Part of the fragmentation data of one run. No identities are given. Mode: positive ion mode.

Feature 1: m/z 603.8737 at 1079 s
strong (>30%): 596.178 587.275 585.039 583.043 575.017 529.546 407.014 339.234 284.242 265.116

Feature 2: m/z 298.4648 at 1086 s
strong (>30%): 281.075 280.132 279.909 279.221 263.181 213.053 182.058 179.116 171.109 147.991

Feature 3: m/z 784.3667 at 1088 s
strong (>30%): 767.651 767.241 766.161 764.297 762.438 741.698 738.351 732.772 723.395 666.241

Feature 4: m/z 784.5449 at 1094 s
strong (>30%): 782.698 778.303 766.296 749.522 736.633 685.262 655.261 600.417 503.360 262.088

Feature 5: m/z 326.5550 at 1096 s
strong (>30%): 186.206
medium (5-30%): 315.335 313.272 269.077 225.960 203.053 202.032 200.959 184.109 169.116

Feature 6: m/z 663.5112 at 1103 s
strong (>30%): 607.333 551.248 543.342
medium (5-30%): 608.381 552.286 549.256 545.425 544.321 495.182 336.132

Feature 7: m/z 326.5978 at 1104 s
strong (>30%): 310.022 307.894 304.279 303.760 278.897 229.056 196.991 186.211 156.991 135.018

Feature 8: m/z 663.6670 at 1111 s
strong (>30%): 607.279 551.239 544.321 543.339
medium (5-30%): 608.246 583.401 552.295 549.175 495.205 336.152

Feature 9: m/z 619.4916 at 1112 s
strong (>30%): 500.281 499.325
medium (5-30%): 539.363
weak (<5%): 608.019 600.556 574.540 572.535 561.252 539.030 265.051

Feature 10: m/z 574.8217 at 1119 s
strong (>30%): 527.669 455.320
medium (5-30%): 566.464 550.429 533.653 531.919 529.305 514.663 495.303 456.340

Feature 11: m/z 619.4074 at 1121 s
strong (>30%): 500.284 499.316
medium (5-30%): 585.334 574.912 572.574 539.363 521.698 519.728 493.586 233.221

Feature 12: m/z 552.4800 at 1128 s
strong (>30%): 492.010 361.854
medium (5-30%): 534.263 524.507 494.512 492.877 492.501 490.927 490.205 359.879

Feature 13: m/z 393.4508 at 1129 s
strong (>30%): 377.380 376.228 375.229 334.070 269.161 268.147 251.140
medium (5-30%): 351.105 335.074 134.156

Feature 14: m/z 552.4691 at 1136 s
strong (>30%): 361.820
medium (5-30%): 523.116 494.122 493.697 491.734 491.543 491.260 490.582 362.855 359.880

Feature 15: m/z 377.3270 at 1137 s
strong (>30%): 251.144
medium (5-30%): 332.111 330.076 293.205 261.147 249.154 198.082 171.104 157.077 155.104

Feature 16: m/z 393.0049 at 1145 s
strong (>30%): 376.221 373.929 295.151 269.153 268.167 267.056 252.160 251.223 173.087 148.979

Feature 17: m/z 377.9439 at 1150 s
strong (>30%): 361.174 295.094 293.176 283.295 253.106 225.123 185.138 159.046 157.072 145.096

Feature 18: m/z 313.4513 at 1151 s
strong (>30%): 308.835 296.187 294.071 257.124 193.085 161.073 139.115 123.151 109.103
medium (5-30%): 239.147

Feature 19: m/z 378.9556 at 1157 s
strong (>30%): 309.154 295.207 283.166 281.174 267.095 254.193 253.174 239.175 171.025 154.991

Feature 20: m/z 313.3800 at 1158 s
strong (>30%): 296.116 292.867 284.147 268.272 240.990 235.147 226.990 219.022 201.053 123.021

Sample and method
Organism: Fungi
Acquired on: amaZon X
Preparation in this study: Crude extracts of fungal strains in pure culture analysed by UPLC-ESI-MS/MS on an amaZon X ion trap.
Method: UPLC-ESI-MS/MS, amaZon X
Setting: root endosphere isolate
Material: crude extract of pure fungal culture
Study: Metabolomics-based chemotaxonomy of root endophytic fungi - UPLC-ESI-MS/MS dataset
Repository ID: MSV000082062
